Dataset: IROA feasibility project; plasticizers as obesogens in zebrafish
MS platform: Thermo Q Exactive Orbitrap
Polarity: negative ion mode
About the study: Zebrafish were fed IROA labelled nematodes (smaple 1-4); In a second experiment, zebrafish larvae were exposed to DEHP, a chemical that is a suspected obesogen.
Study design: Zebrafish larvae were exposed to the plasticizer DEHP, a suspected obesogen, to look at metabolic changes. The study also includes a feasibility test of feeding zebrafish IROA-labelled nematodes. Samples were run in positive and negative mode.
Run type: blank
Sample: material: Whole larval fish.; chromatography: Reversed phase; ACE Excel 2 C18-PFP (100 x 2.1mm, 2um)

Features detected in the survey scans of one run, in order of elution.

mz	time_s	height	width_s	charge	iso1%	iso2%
121.986	38	2.9e4	1	-	-	-
151.996	38	2.8e4	2	-	-	-
655.375	38	2.8e4	1	-	-	-
926.826	38	1.7e5	1	1	76	-
825.847	38	1.6e5	2	-	-	-
526.868	38	1.6e5	1	-	-	-
798.818	38	1.1e5	1	-	-	-
963.330	38	1.0e5	1	-	-	-
756.854	38	9.9e4	1	-	-	-
662.841	38	9.2e4	1	-	-	-
88.003	38	9.0e4	1	-	-	-
657.385	38	8.6e4	1	-	-	-
829.832	38	7.6e4	1	-	-	-
792.358	38	7.6e4	1	-	-	-
934.784	38	6.3e4	1	-	-	-
961.815	38	5.8e4	1	-	-	-
963.828	38	5.6e4	1	-	-	-
693.854	38	5.3e4	1	-	-	-
928.326	38	4.4e4	1	-	-	-
142.996	38	4.1e4	1	-	-	-
552.885	38	3.2e4	1	-	-	-
388.875	38	1.6e4	1	-	-	-
895.336	39	1.8e5	1	-	-	-
390.892	39	1.8e5	1	-	-	-
691.382	39	1.7e5	1	-	-	-
446.875	39	1.7e5	2	-	-	-
929.334	39	1.7e5	1	2	85	-
458.880	39	1.6e5	1	-	-	-
622.891	39	1.2e5	1	-	-	-
594.856	39	1.1e5	1	-	-	-
866.800	39	9.1e4	1	-	-	-
730.832	39	8.8e4	1	-	-	-
761.842	39	8.8e4	1	1	43	-
621.882	39	8.5e4	2	-	-	-
155.991	39	8.4e4	2	-	-	-
758.356	39	7.5e4	2	-	-	-
994.807	39	7.5e4	1	1	47	-
582.848	39	7.0e4	1	-	-	-
445.868	39	6.9e4	2	-	-	-
451.913	39	6.1e4	2	-	-	-
140.980	39	6.1e4	2	-	-	-
727.851	39	6.1e4	1	-	-	-
692.843	39	5.8e4	2	-	-	-
383.924	39	5.8e4	2	-	-	-
863.827	39	5.7e4	1	-	-	-
922.798	39	5.1e4	1	-	-	-
894.333	39	4.9e4	1	-	-	-
690.374	39	4.4e4	1	-	-	-
98.955	39	3.4e4	1	-	-	-
195.986	39	3.3e4	2	-	-	-
456.864	39	1.8e4	1	-	-	-
315.935	39	9.5e4	2	-	-	-
113.980	39	5.5e4	1	-	-	-
656.379	39	3.7e4	1	-	-	-
226.887	39	1.5e5	1	-	-	-
660.661	40	1.7e5	1	-	-	-
774.587	40	1.7e5	1	-	-	-
822.513	40	1.7e5	1	-	-	-
613.647	40	1.7e5	1	-	-	-
614.642	40	1.6e5	1	-	-	-
608.632	40	1.6e5	1	-	-	-
826.508	40	1.6e5	1	-	-	-
701.580	40	1.5e5	1	-	-	-
766.550	40	1.4e5	1	-	-	-
671.601	40	1.4e5	1	-	-	-
468.727	40	1.1e5	1	-	-	-
164.927	40	1.1e5	2	-	-	-
820.513	40	1.1e5	1	-	-	-
594.673	40	1.0e5	1	-	-	-
842.456	40	1.0e5	1	-	-	-
727.545	40	9.3e4	1	-	-	-
545.657	40	8.5e4	1	-	-	-
664.569	40	1.8e5	2	-	-	-
691.550	40	1.8e5	2	-	-	-
643.623	40	1.8e5	1	-	-	-
224.865	40	1.8e5	2	-	-	-
872.434	40	1.7e5	1	-	-	-
870.438	40	1.5e5	1	-	-	-
778.481	40	1.5e5	1	-	-	-
517.676	40	1.4e5	1	-	-	-
546.655	40	1.3e5	1	-	-	-
725.540	40	1.3e5	1	-	-	-
695.560	40	1.2e5	1	-	-	-
721.524	40	1.2e5	2	-	-	-
874.440	40	1.0e5	1	-	-	-
667.583	40	1.7e5	1	-	-	-
610.626	40	1.7e5	1	-	-	-
661.573	40	1.7e5	1	-	-	-
606.611	40	1.6e5	1	-	-	-
752.517	40	1.6e5	1	-	-	-
342.779	40	1.6e5	2	-	-	-
930.396	40	1.3e5	1	-	-	-
865.412	40	1.2e5	1	-	-	-
577.632	40	1.1e5	1	-	-	-
758.523	40	1.1e5	2	-	-	-
777.477	40	9.9e4	1	-	-	-
174.828	40	9.6e4	2	-	-	-
833.427	40	1.8e5	2	-	-	-
779.485	40	1.6e5	1	1	77	-
400.737	40	1.5e5	2	-	-	-
